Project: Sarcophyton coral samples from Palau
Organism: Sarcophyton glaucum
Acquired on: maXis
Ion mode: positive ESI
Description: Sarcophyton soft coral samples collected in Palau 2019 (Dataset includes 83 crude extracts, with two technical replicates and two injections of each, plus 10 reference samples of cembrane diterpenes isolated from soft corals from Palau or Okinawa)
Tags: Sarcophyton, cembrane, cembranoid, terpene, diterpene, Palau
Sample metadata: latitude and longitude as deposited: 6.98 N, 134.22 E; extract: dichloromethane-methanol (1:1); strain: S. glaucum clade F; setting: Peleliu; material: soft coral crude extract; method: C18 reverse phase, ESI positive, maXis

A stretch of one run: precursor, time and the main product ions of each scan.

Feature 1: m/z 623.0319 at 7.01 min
mass|int [%]
623.032|100
540.004|73
477.986|30
558.016|25
475.989|16
393.964|15
455.984|13
413.971|11
541.009|9
415.966|8
331.944|7
351.952|6
457.979|5
289.932|4
269.923|4

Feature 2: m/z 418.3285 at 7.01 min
mass|int [%]
354.328|100
336.318|44
355.332|22
337.321|11
108.021|10

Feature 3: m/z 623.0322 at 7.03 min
mass|int [%]
623.032|100
540.004|71
477.985|28
558.015|24
475.988|17
393.963|15
455.984|12
415.965|10
413.971|10
541.006|9
331.943|8
457.978|6
351.952|6
289.932|5

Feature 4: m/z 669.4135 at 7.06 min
mass|int [%]
669.413|100
353.200|29
339.184|24
354.203|7
340.188|6
355.209|4
355.183|3
651.402|3
652.403|2
337.167|2
625.419|2
341.194|2
667.398|1
184.054|1
356.187|1

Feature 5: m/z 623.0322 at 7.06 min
mass|int [%]
623.032|100
540.004|73
477.985|28
558.015|25
393.963|19
475.989|16
455.982|12
413.971|10
415.967|10
541.006|9
331.945|7
351.951|5
289.932|5
457.979|4
478.984|4

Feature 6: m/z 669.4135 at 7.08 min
mass|int [%]
669.413|100
353.200|32
339.184|20
354.204|10
340.187|4
651.404|3
355.210|3
625.419|2
667.401|2
355.185|2
337.167|2
341.196|2
652.412|2
184.056|1
356.182|1

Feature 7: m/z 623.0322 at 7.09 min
mass|int [%]
623.032|100
540.003|83
477.985|32
558.015|26
393.964|18
475.989|16
455.982|15
413.970|11
541.005|10
331.945|10
415.966|10
457.979|6
351.950|6
289.933|5
329.949|4

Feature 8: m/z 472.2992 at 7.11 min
mass|int [%]
472.299|100
412.276|65
413.279|21
315.220|4
414.283|3
375.242|2

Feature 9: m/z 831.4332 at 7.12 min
mass|int [%]
831.433|100
771.413|21
427.204|12
367.180|11
711.390|11
772.415|10
184.054|6
712.386|4
513.339|4
428.208|3
368.185|3
773.419|3
667.398|2
713.396|1
514.341|1
727.416|1
499.242|1
313.170|1

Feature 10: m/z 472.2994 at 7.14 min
mass|int [%]
472.299|100
412.276|75
413.278|21
69.002|5
315.218|5
97.001|5
375.243|5
85.073|4
469.441|4
103.012|3
145.026|3
369.343|3

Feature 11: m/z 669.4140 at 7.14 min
mass|int [%]
669.413|100
353.200|29
339.184|20
354.206|13
667.395|6
355.214|5
340.188|4
355.182|4
356.184|3
338.173|3
651.403|2
625.430|2
351.187|2
653.409|2
341.198|2
352.191|2
357.194|2
667.516|1

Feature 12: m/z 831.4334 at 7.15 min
mass|int [%]
513.338|100
514.341|27
831.434|25
184.055|19
771.413|5
515.343|5
427.206|4
772.418|4

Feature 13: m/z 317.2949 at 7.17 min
mass|int [%]
119.062|100
145.079|91
133.078|82
159.096|80
121.077|71
105.044|70
161.075|65
171.097|63
147.095|63
157.078|53
93.043|52
131.062|48
197.114|46
173.112|44
183.098|43
107.059|41
135.092|39
159.059|35

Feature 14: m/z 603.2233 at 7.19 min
mass|int [%]
603.224|100
527.205|78
499.209|65
498.203|59
528.209|29
500.213|28
544.207|14
543.201|12
529.193|11
501.221|9
526.197|9
520.208|9
483.213|9
497.194|7
484.185|6
482.204|6
516.212|5
525.190|5

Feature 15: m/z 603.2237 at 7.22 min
mass|int [%]
603.223|100
527.206|83
499.208|77
498.202|70
500.214|41
528.208|30
529.214|19
501.224|18
544.209|14
543.202|13
526.196|11
520.207|10
545.216|9
483.214|8
482.208|8
525.190|7
497.194|7
484.185|7

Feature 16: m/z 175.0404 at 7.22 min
mass|int [%]
84.999|100
91.027|12
143.064|11
105.044|9
131.060|6
144.068|6
86.003|6
95.057|6
119.064|6
129.043|5
115.012|5

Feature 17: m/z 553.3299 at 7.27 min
mass|int [%]
339.184|100
211.131|90
133.078|88
119.061|69
161.111|57
121.077|57
553.327|52
171.098|51
147.094|49
159.096|46
157.080|46
145.080|43
135.094|42
173.114|40
197.114|38
109.075|38
107.060|36
269.211|34

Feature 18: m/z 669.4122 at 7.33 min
mass|int [%]
669.413|100
353.200|47
339.183|26
354.204|12
340.188|9
355.211|5
352.191|5
667.400|5
651.404|3
355.181|2
625.420|2
652.409|2
341.193|2

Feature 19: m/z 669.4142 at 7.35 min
mass|int [%]
669.413|100
353.200|43
339.184|23
354.204|10
340.189|6
667.397|5
352.192|3
355.213|3
651.407|3
341.196|3
625.425|2
667.516|2
652.403|1

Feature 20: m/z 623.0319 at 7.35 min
mass|int [%]
623.032|100
540.004|83
477.985|29
558.015|26
475.990|16
393.964|15
455.983|14
415.966|12
413.970|11
331.943|10
541.006|9
351.952|8
457.979|5
289.931|4
353.945|4

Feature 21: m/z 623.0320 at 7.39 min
mass|int [%]
623.032|100
540.004|80
477.985|32
558.016|27
475.990|16
393.964|15
455.983|15
415.966|12
541.006|10
413.970|10
331.945|7
351.950|7
289.931|5

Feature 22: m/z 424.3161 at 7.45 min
mass|int [%]
424.316|100
360.315|15
136.050|8
150.067|5
361.319|3
220.151|3
409.292|3
178.101|2
206.135|2
422.301|2
346.299|1
248.185|1
137.057|1
290.234|1
109.024|1
410.297|1
276.216|1
151.072|1

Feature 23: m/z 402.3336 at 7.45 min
mass|int [%]
338.333|100
339.336|23
108.021|11

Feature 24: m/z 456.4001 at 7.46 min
mass|int [%]
456.400|100
84.999|73
397.325|17
144.080|11
398.327|5
86.003|3
295.288|3

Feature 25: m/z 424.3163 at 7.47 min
mass|int [%]
424.316|100
360.315|15
136.050|8
150.067|7
422.300|6
361.320|4
178.101|3
220.151|3
409.294|3
206.135|2
148.051|2
290.234|2
358.301|1
346.299|1
248.187|1
109.024|1
137.056|1
276.218|1

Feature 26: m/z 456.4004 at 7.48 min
mass|int [%]
456.400|100
84.999|69
397.325|17
144.080|11
398.327|4
86.003|3
295.288|3

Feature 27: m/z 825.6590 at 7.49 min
mass|int [%]
424.316|100
184.053|59
425.319|30
422.301|18
739.402|16
423.305|9
426.317|6
823.485|6
566.550|6
697.357|5
740.413|5
185.057|5
822.579|4
807.468|4
658.371|4
518.275|4
567.555|4
499.359|3

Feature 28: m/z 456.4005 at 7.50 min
mass|int [%]
456.400|100
84.999|93
397.325|18
144.080|12
86.003|5
398.326|4
295.287|4

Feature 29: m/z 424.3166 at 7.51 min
mass|int [%]
424.315|100
360.314|18
136.049|8
150.068|7
422.301|4
220.153|4
409.295|3
178.101|3
109.022|3
361.319|2
206.136|2
290.231|2
248.184|2
346.303|1
358.296|1
85.000|1
325.196|1
109.075|1

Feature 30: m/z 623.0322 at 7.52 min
mass|int [%]
623.032|100
540.004|82
477.986|32
558.014|25
475.991|18
393.964|16
455.983|16
413.969|11
415.967|11
541.006|11
331.945|10
621.392|10
351.950|6
457.978|5
289.933|5
563.347|4

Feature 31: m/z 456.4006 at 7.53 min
mass|int [%]
456.400|100
84.999|89
397.324|20
144.080|13
398.326|6
295.287|4
86.003|4
95.057|3

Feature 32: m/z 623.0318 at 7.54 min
mass|int [%]
623.032|100
540.004|83
477.985|31
558.015|26
393.964|17
475.990|16
455.983|15
621.393|13
415.966|12
413.969|11
541.006|9
331.944|7
289.932|5
457.981|5
351.949|5
353.948|4
478.987|4
563.351|4

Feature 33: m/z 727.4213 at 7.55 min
mass|int [%]
727.422|100
397.191|89
184.055|29
398.196|25
351.185|24
399.205|19
353.199|18
724.576|17
725.411|15
321.307|12
361.265|12
725.574|8
104.080|8
337.168|8
669.417|7
364.253|7
352.184|5
362.269|5

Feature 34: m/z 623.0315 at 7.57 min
mass|int [%]
623.032|100
540.004|77
477.986|29
558.016|24
475.991|15
455.983|15
393.963|14
415.966|12
621.393|11
413.971|11
339.183|9
331.943|8
541.008|8
457.979|5
351.950|4
289.932|4
478.984|4
563.350|4

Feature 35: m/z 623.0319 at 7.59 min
mass|int [%]
623.032|100
540.004|82
477.985|29
558.015|27
393.963|18
475.991|16
455.983|16
413.971|10
621.392|9
415.966|9
541.007|9
331.945|8
339.184|6
351.953|6
289.931|6
457.979|4
353.948|4
478.977|4

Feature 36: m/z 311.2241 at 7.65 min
mass|int [%]
311.224|100
182.095|23
173.089|9
183.097|5
107.059|5
175.129|4
107.034|4
147.091|3
221.096|3
119.062|3
105.044|3
173.114|3
79.024|3
159.091|3
117.046|3
159.057|3
199.131|3
164.083|3

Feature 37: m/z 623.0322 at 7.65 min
mass|int [%]
623.032|100
540.004|84
477.986|29
558.015|28
475.990|17
393.965|15
455.982|15
541.007|11
413.970|11
415.967|10
331.942|8
339.186|7
621.395|6
351.952|6
289.932|5
457.978|5
478.983|4

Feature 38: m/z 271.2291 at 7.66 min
mass|int [%]
107.059|100
147.095|99
119.061|96
121.076|89
149.110|78
145.079|76
159.096|75
105.043|68
93.042|65
133.077|61
271.229|55
161.112|49
95.058|46
215.163|46
173.113|45
131.062|41
187.129|41
109.075|40

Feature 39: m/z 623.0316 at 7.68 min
mass|int [%]
623.032|100
540.004|83
477.986|31
558.015|27
475.990|17
393.964|17
455.983|15
413.971|12
415.966|11
339.184|11
331.945|10
541.005|9
351.951|7
621.391|6
457.979|5
289.932|5
478.985|4
333.939|4

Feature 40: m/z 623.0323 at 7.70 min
mass|int [%]
623.032|100
540.004|74
477.985|26
558.015|25
393.963|15
475.991|14
455.983|14
415.967|10
413.971|10
339.183|9
541.007|9
331.943|7
351.952|7
289.931|5
457.978|4
478.985|4

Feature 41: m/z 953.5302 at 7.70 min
mass|int [%]
953.531|100
651.298|13
951.582|11
184.054|11
355.217|8
641.410|7
950.631|5
705.354|4
355.177|4
949.598|4
625.417|3
914.606|3
337.170|3
587.546|3
185.112|3
633.424|3
950.580|3
641.367|3

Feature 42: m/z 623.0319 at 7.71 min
mass|int [%]
623.032|100
540.004|89
477.986|35
558.016|29
393.964|21
475.990|19
455.983|17
415.966|12
413.970|10
331.945|10
339.184|10
541.007|9
351.952|7
457.981|5
289.932|5
478.987|5
395.960|5
290.916|4

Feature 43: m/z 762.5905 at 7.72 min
mass|int [%]
428.368|100
429.371|29
184.055|16
760.575|7
369.293|7
762.589|6
84.999|4
430.374|4

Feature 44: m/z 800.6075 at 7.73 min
mass|int [%]
800.606|100
184.055|79
104.080|16
132.078|10
185.058|8
797.627|6
361.263|3
798.606|3

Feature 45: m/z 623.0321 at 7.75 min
mass|int [%]
623.032|100
540.004|84
477.985|29
558.015|26
393.965|16
475.990|15
455.983|14
415.967|11
413.970|11
541.006|9
339.184|9
331.943|7
351.951|6
289.931|5
457.980|4
556.422|4
395.960|4

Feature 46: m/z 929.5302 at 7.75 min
mass|int [%]
929.529|100
653.316|6
679.332|4
767.470|2
654.321|2
184.054|2
680.339|1
566.548|1
768.479|1
390.027|1
347.083|1
135.093|1
491.257|1
927.723|1

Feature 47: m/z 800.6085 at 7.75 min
mass|int [%]
800.606|100
184.054|76
104.081|19
185.058|8
132.078|7
797.626|4
361.265|4
798.623|3

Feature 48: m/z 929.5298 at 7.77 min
mass|int [%]
929.530|100
653.311|6
679.329|5
184.053|4
566.550|3
926.713|3
654.316|3
680.335|2
333.234|2
626.425|2
767.476|2
314.267|2
873.547|1
790.578|1
313.269|1
368.044|1
567.561|1
927.730|1

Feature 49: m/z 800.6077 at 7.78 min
mass|int [%]
800.608|100
184.055|71
104.080|19
185.058|9
132.078|7
797.632|5
798.634|3
428.367|3
361.264|2

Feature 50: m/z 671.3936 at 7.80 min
mass|int [%]
671.393|100
339.184|38
356.187|24
355.180|19
669.414|18
340.190|11
353.200|7
341.198|7
357.191|6
354.205|3
668.402|3
193.101|3
528.517|2
546.522|2
627.400|2
342.206|2
653.389|2
179.088|2

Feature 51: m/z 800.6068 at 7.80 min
mass|int [%]
800.606|100
184.055|65
104.081|18
132.079|8
185.059|5
797.630|5
124.976|2
798.628|2
798.585|2

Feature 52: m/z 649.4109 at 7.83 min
mass|int [%]
203.089|100
333.197|78
373.230|69
522.520|23
301.169|22
374.234|22
165.070|20
334.199|17
204.092|14
503.500|14
177.071|12
163.056|11
521.508|11
283.156|10
523.523|10
273.173|9
205.105|8
151.054|8

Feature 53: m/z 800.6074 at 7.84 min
mass|int [%]
800.607|100
184.054|67
104.080|19
185.058|9
132.078|7
797.624|5

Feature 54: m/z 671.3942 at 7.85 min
mass|int [%]
671.395|100
339.184|49
669.413|39
355.180|28
353.200|16
340.190|14
356.187|10
354.204|6
341.198|5
357.194|5
262.240|4
546.522|4
528.514|3
627.407|2
193.098|2
548.546|2
529.517|2
653.425|2

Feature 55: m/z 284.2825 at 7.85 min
mass|int [%]
284.283|100
105.044|15
133.078|14
145.079|13
119.062|12
173.113|11
157.082|11
131.062|9
171.097|9
102.063|9
227.164|9
147.095|8
159.095|8
107.059|8
169.081|8
135.093|8
121.077|8
175.090|7

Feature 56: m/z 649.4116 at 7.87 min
mass|int [%]
522.521|100
521.512|45
503.498|35
523.526|30
264.255|27
337.167|26
203.088|24
333.196|24
339.186|16
265.258|16
373.229|15
647.457|13
504.503|13
145.078|11
301.168|10
646.446|10
281.254|9
159.096|9

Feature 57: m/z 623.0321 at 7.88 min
mass|int [%]
623.032|100
540.005|76
477.986|29
558.016|24
339.184|23
393.964|16
455.982|14
475.990|13
413.970|11
415.967|10
541.006|9
331.944|9
351.951|7
621.394|6
289.931|5
457.976|4
340.188|4
373.956|4

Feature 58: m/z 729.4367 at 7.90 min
mass|int [%]
729.436|100
399.208|81
353.200|26
400.211|20
184.055|19
354.204|6
339.185|6
727.424|3
321.305|3
669.412|3
428.368|3
401.215|3

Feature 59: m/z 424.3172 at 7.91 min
mass|int [%]
424.315|100
360.319|17
137.058|10
349.274|8
173.077|7
157.080|7
121.078|5
215.021|5
179.122|5
147.094|5
164.085|5
398.243|5
161.107|5
123.094|4
253.179|4
191.093|4
223.135|4
83.057|4

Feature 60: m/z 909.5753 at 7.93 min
mass|int [%]
909.574|100
459.304|20
906.531|10
501.245|8
849.554|7
460.306|6
907.540|6
851.551|4
850.560|4
905.529|4
473.247|3
184.055|3
502.245|2
390.022|2
441.218|2
905.603|1
892.599|1
431.308|1

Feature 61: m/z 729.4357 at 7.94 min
mass|int [%]
729.437|100
399.208|93
184.055|88
353.201|28
321.305|16
400.210|16
727.425|14
428.369|12
325.261|9
339.186|7
401.217|7
397.195|7
669.412|7
357.194|6
354.203|6
726.583|6
429.371|4
185.055|4

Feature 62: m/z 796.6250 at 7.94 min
mass|int [%]
184.055|100
104.081|9
796.624|7
185.059|6

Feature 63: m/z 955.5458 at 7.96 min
mass|int [%]
955.546|100
679.334|10
680.334|4
355.217|2
541.369|2
793.494|2
681.340|1
625.420|1
794.489|1
355.181|1
517.275|1
626.422|1

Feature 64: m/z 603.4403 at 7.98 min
mass|int [%]
542.195|100
147.094|73
107.059|58
161.111|54
299.189|48
135.093|46
585.433|43
173.113|43
133.077|42
121.077|42
541.364|41
145.079|41
159.095|41
543.196|40
109.076|37
199.130|36
603.443|35
399.205|34

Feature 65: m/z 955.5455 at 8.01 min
mass|int [%]
955.545|100
653.315|8
654.318|3
705.346|3
541.368|2
793.497|2
706.350|1
440.309|1
623.408|1
655.322|1
625.418|1
626.428|1
794.493|1
641.414|1
355.213|1
347.086|1
491.255|1
679.334|1

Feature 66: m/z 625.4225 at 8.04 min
mass|int [%]
622.029|100
625.423|24
623.032|24
339.183|20
540.004|13
340.188|5
477.984|5
558.014|4

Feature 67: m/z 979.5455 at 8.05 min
mass|int [%]
979.546|100
677.312|6
705.349|5
625.425|3
678.318|2
706.354|2
977.622|2
405.129|1
976.630|1
626.424|1
817.490|1
975.639|1
347.087|1
184.055|1
818.494|1
373.191|1
643.436|1
458.226|1

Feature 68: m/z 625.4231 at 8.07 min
mass|int [%]
622.029|100
625.422|37
339.183|24
623.031|24
540.004|13
623.406|7
338.176|6
477.987|5
340.188|5
558.015|4
607.412|3
475.989|3

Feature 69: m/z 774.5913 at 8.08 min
mass|int [%]
774.590|100
184.054|54
104.080|15
132.078|9
185.058|6
428.367|5
429.374|2
178.086|2
163.988|2
772.616|2
186.058|2
771.601|2
731.506|2

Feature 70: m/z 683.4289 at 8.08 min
mass|int [%]
683.428|100
397.191|65
681.413|22
398.197|15
625.422|14
355.178|12
339.181|12
680.578|11
381.195|11
399.203|11
623.406|11
367.216|8
681.583|7
353.197|7
356.183|7
325.203|7
367.184|6
84.999|6

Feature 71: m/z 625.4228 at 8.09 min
mass|int [%]
622.029|100
623.032|24
339.184|20
625.423|19
540.004|12
623.407|8
340.188|6
477.986|5
558.014|4
393.964|3
475.989|3

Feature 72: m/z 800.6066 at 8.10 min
mass|int [%]
800.607|100
184.055|41
104.080|19
132.078|7
185.057|5
797.630|2
178.088|2
361.263|2
472.360|1
798.617|1
428.366|1

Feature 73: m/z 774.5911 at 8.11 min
mass|int [%]
774.592|100
184.055|43
104.080|16
185.056|7
132.079|6
428.369|5
449.263|3
731.500|3
771.604|2
772.624|2
186.061|2
178.089|2
429.376|1
163.989|1
518.348|1
353.196|1
105.083|1

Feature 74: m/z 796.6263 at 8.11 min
mass|int [%]
184.055|100
104.080|8
796.625|6
185.058|5
132.078|4
